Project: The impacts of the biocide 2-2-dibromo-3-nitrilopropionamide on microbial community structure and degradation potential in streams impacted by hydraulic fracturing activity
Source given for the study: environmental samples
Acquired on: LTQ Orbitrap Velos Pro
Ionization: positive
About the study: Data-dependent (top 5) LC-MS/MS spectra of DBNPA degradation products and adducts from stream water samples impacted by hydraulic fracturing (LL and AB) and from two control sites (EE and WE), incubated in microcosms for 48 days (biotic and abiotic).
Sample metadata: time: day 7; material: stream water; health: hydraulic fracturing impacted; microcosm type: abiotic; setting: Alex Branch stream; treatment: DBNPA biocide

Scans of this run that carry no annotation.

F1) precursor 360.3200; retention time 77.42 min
237.1435(7)
292.8988(50)
341.2222(18)
341.7237(9)
350.2276(100)
350.7292(50)
351.2307(11)
360.3238(59)

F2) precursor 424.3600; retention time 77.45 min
356.1868(14)
379.3057(100)

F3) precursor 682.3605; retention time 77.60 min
437.3398(4)
581.2435(7)
637.3057(100)
663.5075(28)
664.5103(7)

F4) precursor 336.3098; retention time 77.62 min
209.1649(99)
210.1489(11)
228.1595(22)
267.8811(4)
268.8775(26)
291.2531(100)
301.2887(4)
317.7992(4)
319.2995(11)

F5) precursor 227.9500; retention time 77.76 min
100.1120(10)
158.9639(7)
159.9673(11)
163.1894(4)
209.1648(100)
210.1679(8)

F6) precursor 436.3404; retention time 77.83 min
209.1649(22)
210.1489(17)
210.1682(6)
211.1522(5)
226.1914(50)
227.1948(16)
228.1592(4)
335.2444(5)
336.2281(100)
337.2316(56)
417.3223(31)
418.3258(25)
436.3357(11)

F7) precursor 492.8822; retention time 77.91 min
288.9221(17)
356.9099(20)
424.8972(100)

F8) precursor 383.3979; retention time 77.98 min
235.9104(7)
242.1751(12)
243.0638(9)
301.1748(13)
314.8757(19)
315.1429(6)
315.1906(29)
315.2269(100)
315.8764(50)
315.8914(14)
332.8916(7)
365.2483(41)
365.3208(6)
365.9988(14)

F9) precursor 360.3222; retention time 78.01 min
237.1436(7)
246.1493(7)
268.2989(4)
280.1968(8)
292.8989(13)
332.2163(7)
341.2222(19)
341.7242(7)
350.2276(100)
350.7289(57)
351.2306(8)
360.3236(91)

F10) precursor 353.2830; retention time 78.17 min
204.9573(17)
216.9228(21)
217.0814(11)
217.1174(19)
226.9515(12)
284.9102(9)
285.0681(15)
285.1051(100)
285.1414(80)
285.1800(37)
308.0832(7)
336.2283(7)
343.2487(35)
343.7508(8)

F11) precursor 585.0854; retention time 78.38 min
381.1241(55)
449.1117(17)
517.0990(100)

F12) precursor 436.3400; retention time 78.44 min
209.1650(22)
210.1490(16)
210.1684(5)
226.1915(51)
227.1949(11)
335.2444(5)
336.2282(100)
337.2317(39)
417.3225(35)
418.3258(19)
436.3361(19)

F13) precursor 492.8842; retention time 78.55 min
288.9223(15)
356.9101(19)
424.8975(100)

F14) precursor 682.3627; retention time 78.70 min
436.3369(5)
437.3398(5)
581.2433(6)
637.3060(100)
663.5079(46)
664.5107(9)

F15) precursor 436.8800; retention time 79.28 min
209.1649(12)
210.1489(12)
210.1682(12)
211.1522(10)
226.1914(32)
227.1948(30)
300.8951(8)
336.2281(35)
337.2317(100)
338.2344(10)
368.8825(14)
390.8744(92)
391.3421(10)
418.3257(40)

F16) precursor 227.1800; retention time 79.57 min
90.9770(28)
158.9648(100)
209.1658(25)

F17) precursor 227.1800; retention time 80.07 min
90.9766(26)
100.1121(6)
158.9641(100)
209.1649(93)

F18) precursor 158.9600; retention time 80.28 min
90.9766(100)
96.9609(39)
106.9921(19)
109.9889(5)
114.9714(9)
116.9763(13)
117.9796(8)
119.9961(5)
120.0237(31)
128.9504(6)
140.1070(13)
140.9529(14)
148.9981(5)
158.9629(7)

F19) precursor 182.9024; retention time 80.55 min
105.0335(100)
120.0236(19)
137.9642(37)
138.9720(28)
141.9590(4)
156.9830(6)
165.9314(6)

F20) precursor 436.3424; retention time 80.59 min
209.1649(25)
210.1489(19)
210.1682(14)
211.1523(8)
226.1914(54)
227.1949(31)
228.1593(4)
335.2440(5)
336.2281(89)
337.2317(100)
417.3222(24)
418.3257(49)
436.3369(7)

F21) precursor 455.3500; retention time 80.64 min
209.1650(12)
210.1683(13)
337.2317(10)
338.2343(5)
435.3332(4)
436.3365(41)
437.3393(100)
455.3497(9)

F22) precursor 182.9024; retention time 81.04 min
105.0335(100)
120.0235(13)
137.9643(28)
138.9721(23)
141.9581(4)
155.9746(4)
156.9824(7)
165.9323(4)

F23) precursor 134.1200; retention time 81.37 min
59.9233(5)
62.0592(4)
72.0808(28)
73.0625(4)
74.9856(5)
78.0710(4)
106.0078(13)
106.9918(6)
109.0494(5)
116.1070(100)
116.9763(7)
120.0236(22)

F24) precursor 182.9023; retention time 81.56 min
105.0335(100)
119.9949(6)
120.0237(20)
120.1340(4)
136.0052(5)
137.9642(40)
138.9720(23)
155.9750(9)
164.0258(4)
164.9048(4)

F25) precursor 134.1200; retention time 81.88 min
70.9398(4)
72.0807(32)
106.0079(18)
106.9924(5)
116.0267(5)
116.1070(100)
119.9952(6)
120.0237(31)

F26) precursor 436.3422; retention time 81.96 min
120.0236(6)
209.1648(16)
210.1489(12)
210.1682(9)
211.1521(9)
226.1915(33)
227.1950(30)
336.2282(52)
337.2317(100)
417.3223(10)
418.3259(41)

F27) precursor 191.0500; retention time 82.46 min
98.9765(8)
116.9871(45)
116.9957(8)
119.0029(19)
119.0113(10)
129.9586(94)
144.9821(91)
145.0269(13)
145.9899(100)
146.9977(14)
162.9560(9)
163.0375(10)
175.0488(65)
175.9641(16)

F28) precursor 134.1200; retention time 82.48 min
68.9352(4)
72.0807(41)
75.0860(5)
81.9320(4)
82.8979(4)
94.9314(4)
95.9361(4)
106.0077(18)
116.1070(100)
117.9946(5)
120.0235(25)
121.0230(5)

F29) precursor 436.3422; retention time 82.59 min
120.0236(12)
209.1648(15)
210.1491(9)
210.1688(10)
211.1519(6)
226.1914(35)
227.1950(28)
324.9126(7)
336.2282(47)
337.2318(100)
375.8346(5)
391.2839(14)
417.3216(5)
418.3258(35)

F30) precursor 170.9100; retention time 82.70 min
54.0140(23)
56.0177(21)
58.0478(21)
72.0417(18)
77.0289(22)
84.8841(21)
112.1055(19)
115.9962(24)
119.9959(24)
120.0236(100)
136.0055(41)
146.1375(20)
152.9035(39)
